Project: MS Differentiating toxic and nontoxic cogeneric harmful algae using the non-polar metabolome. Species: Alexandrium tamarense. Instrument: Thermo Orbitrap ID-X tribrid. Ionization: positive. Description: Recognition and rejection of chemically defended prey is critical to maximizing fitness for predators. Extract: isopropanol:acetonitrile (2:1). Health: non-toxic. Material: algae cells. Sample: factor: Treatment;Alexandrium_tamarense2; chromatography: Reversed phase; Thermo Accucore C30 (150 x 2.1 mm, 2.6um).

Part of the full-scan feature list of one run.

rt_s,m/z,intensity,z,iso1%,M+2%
433,1445.153,1.1e6,1,111,71
433,914.772,7.8e5,-,-,-
433,1071.821,7.0e5,-,-,-
434,922.771,5.1e6,1,56,20
434,1098.849,5.0e6,1,82,46
434,1019.710,3.4e6,1,77,36
434,1042.786,2.3e6,1,74,43
434,1006.865,1.6e6,1,79,-
434,906.776,1.4e6,1,74,-
434,1963.467,9.5e5,-,-,-
434,918.724,7.8e5,-,-,-
434,736.645,7.3e5,-,-,-
434,587.467,6.5e5,-,-,-
434,843.647,3.1e6,1,54,17
434,992.849,2.4e6,1,77,23
434,926.723,2.0e6,1,84,36
434,1835.411,8.2e5,1,154,100
435,786.701,3.7e6,1,50,-
435,913.769,3.0e6,-,-,-
435,866.724,2.3e6,-,-,-
435,1885.429,8.5e5,1,113,87
435,867.647,2.8e6,1,82,-
435,774.661,2.0e6,-,-,-
435,800.716,1.9e6,1,55,21
435,1709.365,1.7e6,1,97,66
435,917.721,1.3e6,-,-,-
435,1683.350,1.0e6,1,144,-
435,896.734,8.8e5,1,57,-
435,881.764,8.2e5,-,-,-
435,1714.320,7.3e5,-,-,-
435,909.637,7.0e5,-,-,-
435,943.631,6.9e5,1,80,-
436,850.692,4.4e6,1,72,23
436,916.738,4.4e6,1,77,-
436,1759.381,1.9e6,1,105,86
436,1733.366,1.8e6,1,145,107
436,744.651,1.0e6,1,49,-
436,894.754,9.2e5,1,77,-
436,913.620,7.1e5,1,68,-
436,760.622,6.8e5,-,-,-
436,1738.321,6.3e5,1,101,-
436,877.711,1.9e6,-,-,-
436,730.614,1.4e6,1,75,-
436,901.711,1.2e6,-,-,-
436,695.576,1.0e6,1,31,-
436,964.797,8.7e5,1,79,-
436,921.831,8.3e5,-,-,-
436,920.828,8.2e5,-,-,-
436,816.687,7.8e5,-,-,-
437,906.812,2.0e6,1,46,-
437,856.739,2.0e6,1,47,-
437,832.739,1.6e6,1,51,23
437,930.812,1.6e6,-,-,-
437,863.753,1.6e6,-,-,-
437,890.781,1.5e6,-,-,-
437,944.828,1.1e6,1,55,28
437,892.708,1.1e6,-,-,-
437,943.736,1.1e6,1,78,30
437,1811.412,9.4e5,1,103,81
437,775.664,9.3e5,-,-,-
437,970.844,8.5e5,1,90,-
437,945.694,2.7e6,1,66,-
437,173.449,1.1e6,-,-,-
437,1146.942,9.4e5,1,67,-
437,1913.458,6.9e5,1,176,-
437,1862.431,6.4e5,1,106,92
438,1096.851,3.2e6,1,64,-
438,1018.786,2.0e6,1,81,25
438,956.828,1.7e6,1,65,-
438,812.734,1.4e6,1,42,-
438,882.755,1.3e6,1,59,-
438,369.352,1.3e6,-,-,-
438,870.755,1.2e6,1,69,-
438,846.755,9.0e5,1,58,-
438,698.630,8.0e5,1,70,-
438,810.697,7.3e5,-,-,-
438,876.729,7.1e5,1,56,-
438,914.781,6.5e5,-,-,-
438,921.529,6.4e5,-,-,-
438,1086.818,6.3e5,-,-,-
438,613.483,6.3e5,-,-,-
439,838.729,4.3e6,1,64,21
439,995.710,3.2e6,1,80,26
439,737.608,2.7e6,1,50,-
439,968.770,1.8e6,1,67,-
439,864.765,1.2e6,-,-,-
439,1110.848,1.1e6,1,89,-
439,891.784,9.9e5,-,-,-
439,817.690,9.8e5,1,52,-
439,1045.726,9.4e5,1,55,-
439,279.159,8.0e5,-,-,-
439,1006.843,7.7e5,1,63,-
439,1124.864,6.7e5,1,98,-
439,754.635,3.2e6,1,56,-
439,891.705,1.5e6,-,-,-
439,479.392,1.0e6,-,-,-
439,962.781,8.5e5,1,77,-
439,782.666,6.3e5,-,-,-
439,1838.429,6.2e5,-,-,-
440,1402.968,5.1e6,1,100,47
